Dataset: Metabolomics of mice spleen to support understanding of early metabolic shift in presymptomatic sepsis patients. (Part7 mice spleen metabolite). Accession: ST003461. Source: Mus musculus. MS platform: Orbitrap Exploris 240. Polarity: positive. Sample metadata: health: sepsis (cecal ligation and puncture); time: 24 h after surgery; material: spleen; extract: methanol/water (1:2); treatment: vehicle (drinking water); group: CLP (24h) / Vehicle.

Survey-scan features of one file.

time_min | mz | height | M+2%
7.09 | 766.056 | 3.6e5 | -
7.09 | 771.150 | 3.4e5 | -
7.09 | 818.947 | 3.3e5 | -
7.09 | 851.561 | 3.1e5 | -
7.09 | 774.418 | 3.1e5 | -
7.09 | 751.387 | 2.9e5 | -
7.10 | 769.243 | 2.7e6 | 27
7.10 | 769.061 | 2.4e6 | 23
7.10 | 845.966 | 2.3e6 | -
7.10 | 846.167 | 2.3e6 | 24
7.10 | 846.066 | 2.3e6 | 16
7.10 | 846.266 | 2.1e6 | 19
7.10 | 845.866 | 2.1e6 | -
7.10 | 769.426 | 1.6e6 | 27
7.10 | 770.517 | 1.5e6 | 25
7.10 | 600.280 | 1.5e6 | -
7.10 | 578.298 | 1.4e6 | -
7.10 | 517.396 | 1.3e6 | -
7.10 | 768.970 | 1.3e6 | -
7.10 | 845.766 | 1.3e6 | -
7.10 | 939.850 | 1.2e6 | -
7.10 | 770.609 | 1.2e6 | -
7.10 | 484.313 | 1.2e6 | -
7.10 | 86.096 | 1.1e6 | -
7.10 | 806.419 | 1.0e6 | -
7.10 | 806.168 | 1.0e6 | -
7.10 | 705.140 | 1.0e6 | -
7.10 | 705.224 | 1.0e6 | -
7.10 | 358.270 | 9.0e5 | -
7.10 | 706.308 | 8.8e5 | -
7.10 | 939.739 | 8.6e5 | -
7.10 | 847.368 | 7.7e5 | -
7.10 | 705.057 | 7.6e5 | -
7.10 | 506.295 | 7.5e5 | -
7.10 | 769.607 | 7.4e5 | -
7.10 | 770.700 | 7.4e5 | -
7.10 | 704.973 | 7.0e5 | -
7.10 | 847.468 | 6.5e5 | -
7.10 | 940.184 | 6.4e5 | -
7.10 | 805.918 | 6.1e5 | -
7.10 | 939.628 | 5.9e5 | -
7.10 | 845.667 | 5.9e5 | 61
7.10 | 769.698 | 5.8e5 | -
7.10 | 706.392 | 5.3e5 | -
7.10 | 768.879 | 4.9e5 | -
7.10 | 774.146 | 4.7e5 | -
7.10 | 706.475 | 4.7e5 | -
7.10 | 645.336 | 4.6e5 | -
7.10 | 770.880 | 4.5e5 | -
7.10 | 704.890 | 3.7e5 | -
7.10 | 851.257 | 3.5e5 | -
7.10 | 819.148 | 3.5e5 | -
7.10 | 846.568 | 3.3e5 | -
7.10 | 380.252 | 3.3e5 | -
7.10 | 851.158 | 3.2e5 | -
7.10 | 705.558 | 3.2e5 | -
7.10 | 847.965 | 3.1e5 | -
7.11 | 511.328 | 9.2e5 | -
7.11 | 88.022 | 7.1e5 | -
7.11 | 285.131 | 4.7e5 | -
7.11 | 297.158 | 4.2e5 | -
7.11 | 645.136 | 4.0e5 | -
7.11 | 245.138 | 3.6e5 | -
7.11 | 167.107 | 3.6e5 | -
7.11 | 819.249 | 3.2e5 | -
7.12 | 241.204 | 2.4e6 | -
7.12 | 228.232 | 6.1e5 | -
7.13 | 344.254 | 3.2e6 | -
7.13 | 852.695 | 1.2e6 | -
7.13 | 366.236 | 1.1e6 | -
7.13 | 533.341 | 7.7e5 | -
7.13 | 682.356 | 6.2e5 | -
7.13 | 213.160 | 5.7e5 | -
7.13 | 682.557 | 4.8e5 | -
7.14 | 159.065 | 2.6e6 | -
7.14 | 593.328 | 1.4e6 | -
7.14 | 627.688 | 1.3e6 | -
7.14 | 852.442 | 8.3e5 | -
7.14 | 219.138 | 7.7e5 | -
7.14 | 301.162 | 5.1e5 | -
7.14 | 335.134 | 5.1e5 | -
7.14 | 229.143 | 4.6e5 | -
7.14 | 475.292 | 3.9e5 | -
7.14 | 658.881 | 3.0e5 | -
7.15 | 768.393 | 1.2e6 | -
7.15 | 780.441 | 1.1e6 | -
7.15 | 229.227 | 1.0e6 | -
7.15 | 904.463 | 9.8e5 | -
7.15 | 768.225 | 9.6e5 | -
7.15 | 904.663 | 8.7e5 | -
7.15 | 555.354 | 8.4e5 | -
7.15 | 921.869 | 7.9e5 | -
7.15 | 780.191 | 6.0e5 | -
7.15 | 904.262 | 6.0e5 | -
7.15 | 922.270 | 5.8e5 | -
7.15 | 904.864 | 5.6e5 | -
7.15 | 366.176 | 5.2e5 | -
7.15 | 373.090 | 5.1e5 | -
7.15 | 780.944 | 5.0e5 | -
7.15 | 753.554 | 4.6e5 | -
